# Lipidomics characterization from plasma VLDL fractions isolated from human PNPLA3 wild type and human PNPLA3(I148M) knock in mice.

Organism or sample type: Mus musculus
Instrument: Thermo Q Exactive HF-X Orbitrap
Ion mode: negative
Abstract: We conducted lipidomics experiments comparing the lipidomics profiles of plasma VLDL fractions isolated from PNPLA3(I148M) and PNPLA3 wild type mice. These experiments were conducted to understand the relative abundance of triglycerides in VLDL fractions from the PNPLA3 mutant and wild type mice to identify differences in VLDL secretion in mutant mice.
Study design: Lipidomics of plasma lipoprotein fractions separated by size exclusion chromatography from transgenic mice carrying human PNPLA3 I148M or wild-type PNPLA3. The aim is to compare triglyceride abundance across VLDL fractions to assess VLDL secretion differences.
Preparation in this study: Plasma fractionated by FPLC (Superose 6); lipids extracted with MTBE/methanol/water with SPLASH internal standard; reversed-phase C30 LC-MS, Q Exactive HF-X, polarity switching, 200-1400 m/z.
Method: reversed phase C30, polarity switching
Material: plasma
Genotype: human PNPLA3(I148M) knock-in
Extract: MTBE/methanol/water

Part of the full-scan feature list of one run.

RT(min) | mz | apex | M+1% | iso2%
13.15 | 357.1525 | 9.9e4 | - | -
13.15 | 540.9240 | 8.5e4 | - | -
13.15 | 556.8715 | 8.0e4 | - | -
13.15 | 357.2283 | 6.2e4 | - | -
13.17 | 343.1242 | 2.1e5 | - | -
13.17 | 787.5775 | 1.6e5 | 80 | -
13.17 | 688.9588 | 1.3e5 | - | -
13.17 | 456.8980 | 1.2e5 | - | -
13.17 | 624.8594 | 1.2e5 | - | -
13.17 | 995.5509 | 1.2e5 | - | -
13.17 | 572.8225 | 1.0e5 | - | -
13.17 | 690.9558 | 1.0e5 | - | -
13.17 | 506.8730 | 1.0e5 | - | -
13.17 | 237.0757 | 1.0e5 | - | -
13.17 | 522.9107 | 9.6e4 | - | -
13.17 | 344.0911 | 9.5e4 | - | -
13.17 | 508.8943 | 9.5e4 | - | -
13.17 | 301.1152 | 9.3e4 | - | -
13.17 | 486.9526 | 9.2e4 | - | -
13.17 | 534.9318 | 9.1e4 | - | -
13.17 | 480.9605 | 8.1e4 | 95 | -
13.17 | 219.0984 | 7.8e4 | - | -
13.17 | 588.8355 | 6.8e4 | - | -
13.17 | 911.5863 | 6.3e4 | - | -
13.18 | 244.1137 | 2.2e5 | - | -
13.18 | 299.0978 | 2.0e5 | - | -
13.18 | 470.9393 | 1.9e5 | 39 | 76
13.18 | 813.5993 | 1.9e5 | 74 | -
13.18 | 554.8740 | 1.7e5 | - | -
13.18 | 482.9581 | 1.6e5 | - | -
13.18 | 514.9218 | 1.5e5 | - | -
13.18 | 369.1033 | 1.5e5 | - | -
13.18 | 253.1447 | 1.1e5 | - | -
13.18 | 249.9633 | 1.1e5 | - | -
13.18 | 427.1564 | 9.7e4 | - | -
13.18 | 492.8565 | 8.9e4 | - | -
13.18 | 864.5868 | 8.6e4 | - | -
13.18 | 490.8592 | 8.4e4 | - | -
13.18 | 494.8531 | 8.3e4 | - | -
13.18 | 209.1543 | 8.0e4 | - | -
13.18 | 411.3849 | 7.6e4 | - | -
13.18 | 294.1793 | 7.3e4 | - | -
13.20 | 372.1140 | 2.0e5 | - | -
13.20 | 414.1248 | 1.8e5 | - | -
13.20 | 443.1515 | 1.6e5 | - | -
13.20 | 538.9268 | 1.5e5 | - | -
13.20 | 500.9068 | 1.4e5 | - | -
13.20 | 455.1519 | 1.3e5 | - | -
13.20 | 287.0986 | 1.2e5 | - | -
13.20 | 793.6304 | 1.2e5 | - | -
13.20 | 290.1196 | 1.1e5 | - | -
13.20 | 457.1673 | 1.0e5 | - | -
13.20 | 466.9451 | 1.0e5 | - | -
13.20 | 386.1300 | 1.0e5 | - | -
13.20 | 499.4362 | 9.7e4 | - | -
13.20 | 770.9619 | 9.6e4 | - | -
13.20 | 1002.5740 | 9.6e4 | - | -
13.20 | 455.4115 | 9.4e4 | - | -
13.20 | 1016.5936 | 7.8e4 | - | -
13.20 | 527.4672 | 6.8e4 | - | -
13.20 | 881.6212 | 6.8e4 | - | -
13.20 | 504.8784 | 6.5e4 | - | -
13.21 | 272.0507 | 2.2e5 | - | -
13.21 | 927.5637 | 1.2e5 | - | -
13.21 | 590.8984 | 1.1e5 | - | -
13.21 | 795.5933 | 9.5e4 | - | -
13.21 | 329.1584 | 8.8e4 | - | -
13.21 | 218.0781 | 8.3e4 | - | -
13.21 | 230.0979 | 6.6e4 | - | -
13.23 | 299.9193 | 1.6e5 | - | -
13.23 | 315.1035 | 6.9e4 | - | -
13.23 | 257.1253 | 5.1e4 | - | -
13.24 | 249.9639 | 1.5e5 | - | -
13.24 | 367.1352 | 1.4e5 | - | -
13.24 | 317.0969 | 1.3e5 | - | -
13.24 | 300.0816 | 1.1e5 | - | -
13.24 | 602.8545 | 8.7e4 | - | -
13.24 | 280.0900 | 8.5e4 | - | -
13.24 | 413.0905 | 8.1e4 | - | -
13.24 | 398.8870 | 6.3e4 | - | -
13.25 | 562.8751 | 2.1e5 | - | -
13.25 | 396.8916 | 1.3e5 | - | -
13.25 | 369.8785 | 9.0e4 | - | -
13.25 | 331.1130 | 8.1e4 | - | -
13.25 | 472.9114 | 7.9e4 | - | -
13.25 | 315.0821 | 7.7e4 | - | -
13.25 | 230.0415 | 7.1e4 | - | -
13.25 | 314.1088 | 6.9e4 | - | -
13.27 | 352.8544 | 1.4e5 | - | -
13.27 | 243.0605 | 1.1e5 | - | -
13.27 | 632.8838 | 6.0e4 | - | -
13.30 | 656.8234 | 1.4e5 | - | -
13.30 | 342.0535 | 6.6e4 | - | -
13.33 | 838.9487 | 9.4e4 | - | -
13.33 | 245.9890 | 8.3e4 | - | -
13.33 | 621.8680 | 7.1e4 | - | -
13.35 | 248.8301 | 1.1e5 | - | -
13.35 | 285.9094 | 6.4e4 | - | -
13.36 | 346.9975 | 7.0e4 | - | -
13.38 | 582.8827 | 6.6e4 | - | -
13.39 | 249.1194 | 9.2e4 | - | -
13.39 | 719.5878 | 7.5e4 | - | -
13.39 | 202.9179 | 6.8e4 | - | -
13.39 | 315.0825 | 5.7e4 | - | -
13.41 | 304.9145 | 7.3e4 | - | -
13.42 | 313.0466 | 6.5e4 | - | -
13.42 | 638.8132 | 6.5e4 | - | -
13.42 | 239.9029 | 5.7e4 | - | -
13.44 | 248.7293 | 1.3e5 | - | -
13.44 | 840.9470 | 9.5e4 | - | -
13.44 | 586.8380 | 6.1e4 | - | -
13.45 | 777.5411 | 1.1e5 | - | -
13.45 | 230.0415 | 6.0e4 | - | -
13.45 | 467.9485 | 5.2e4 | - | -
13.48 | 708.5471 | 1.8e5 | - | -
13.48 | 481.4637 | 7.6e4 | - | -
13.48 | 762.6050 | 5.4e4 | - | -
13.50 | 634.8812 | 6.4e4 | - | -
13.51 | 249.0099 | 1.2e5 | - | -
13.51 | 376.0680 | 6.1e4 | - | -
13.53 | 640.8105 | 8.9e4 | - | -
13.53 | 399.9601 | 6.4e4 | - | -
13.53 | 621.8674 | 5.4e4 | - | -
13.54 | 249.9637 | 1.0e5 | - | -
13.54 | 735.5829 | 8.6e4 | - | -
13.54 | 371.9018 | 7.8e4 | - | -
13.57 | 294.9539 | 1.0e5 | - | -
13.57 | 372.1273 | 7.6e4 | - | -
13.57 | 920.9524 | 6.1e4 | - | -
13.57 | 362.9413 | 5.3e4 | - | -
13.59 | 212.9650 | 8.5e4 | - | -
13.59 | 756.9455 | 8.0e4 | - | -
13.59 | 314.9097 | 6.0e4 | - | -
13.60 | 325.1845 | 8.9e4 | - | -
13.60 | 353.9549 | 8.5e4 | - | -
13.60 | 259.9360 | 6.1e4 | - | -
13.60 | 301.1153 | 5.6e4 | - | -
13.62 | 616.8704 | 7.7e4 | - | -
13.62 | 311.1692 | 7.2e4 | - | -
13.63 | 285.9092 | 7.8e4 | - | -
13.65 | 248.8270 | 9.3e4 | - | -
13.65 | 701.5854 | 7.2e4 | - | -
13.65 | 590.8983 | 7.0e4 | - | -
13.65 | 227.0282 | 6.3e4 | - | -
13.66 | 262.9897 | 8.4e4 | - | -
13.66 | 484.9554 | 8.0e4 | - | -
13.68 | 249.9639 | 9.6e4 | - | -
13.68 | 403.0933 | 8.0e4 | - | -
13.68 | 586.8372 | 5.5e4 | - | -
13.68 | 203.0600 | 5.3e4 | - | -
13.69 | 582.8817 | 7.5e4 | - | -
13.71 | 758.9428 | 6.3e4 | - | -
13.72 | 300.0818 | 7.0e4 | - | -
13.74 | 253.1449 | 7.4e4 | - | -
13.74 | 306.9197 | 5.5e4 | - | -
13.77 | 248.9281 | 1.1e5 | - | -
13.77 | 702.5082 | 7.7e4 | - | -
13.77 | 455.4111 | 7.3e4 | - | -
13.77 | 230.0975 | 5.9e4 | - | -
13.78 | 239.9029 | 8.0e4 | - | -
13.78 | 235.9192 | 5.9e4 | - | -
13.79 | 534.9318 | 7.4e4 | - | -
13.79 | 634.8811 | 6.7e4 | - | -
13.81 | 757.6477 | 1.8e5 | 59 | -
13.82 | 357.1166 | 8.7e4 | - | -
13.82 | 640.8104 | 6.6e4 | - | -
13.82 | 399.9602 | 5.9e4 | - | -
13.85 | 236.9300 | 1.4e5 | - | -
13.85 | 666.5104 | 5.9e4 | - | -
13.87 | 280.0899 | 8.4e4 | - | -
13.87 | 301.5258 | 6.3e4 | - | -
13.88 | 664.5729 | 1.7e5 | - | -
13.88 | 719.5875 | 7.2e4 | - | -
13.88 | 245.9891 | 7.1e4 | - | -
13.88 | 294.1796 | 6.0e4 | - | -
13.90 | 484.9548 | 9.0e4 | - | -
13.91 | 249.9639 | 1.0e5 | - | -
13.91 | 455.1519 | 6.9e4 | - | -
13.91 | 495.4784 | 5.8e4 | - | -
13.93 | 878.5931 | 1.1e5 | - | -
13.93 | 311.1692 | 8.8e4 | - | -
13.93 | 481.4634 | 5.7e4 | - | -
13.93 | 500.9066 | 5.2e4 | - | -
13.94 | 249.1180 | 9.7e4 | - | -
13.94 | 770.9607 | 6.3e4 | - | -
13.94 | 358.0873 | 5.7e4 | - | -
13.96 | 248.7297 | 1.3e5 | - | -
13.96 | 249.2140 | 9.9e4 | - | -
13.96 | 355.0876 | 9.3e4 | - | -
13.96 | 231.1103 | 7.0e4 | - | -
13.96 | 688.9585 | 6.8e4 | - | -
13.97 | 232.9320 | 8.9e4 | - | -
13.99 | 249.9638 | 1.0e5 | - | -
13.99 | 287.0695 | 6.4e4 | - | -
13.99 | 576.8824 | 5.3e4 | - | -
14.00 | 249.0143 | 1.1e5 | - | -
14.00 | 689.5854 | 9.8e4 | - | -
14.02 | 472.9359 | 6.6e4 | - | -
14.02 | 203.0600 | 5.3e4 | - | -
14.04 | 352.8542 | 1.7e5 | - | -
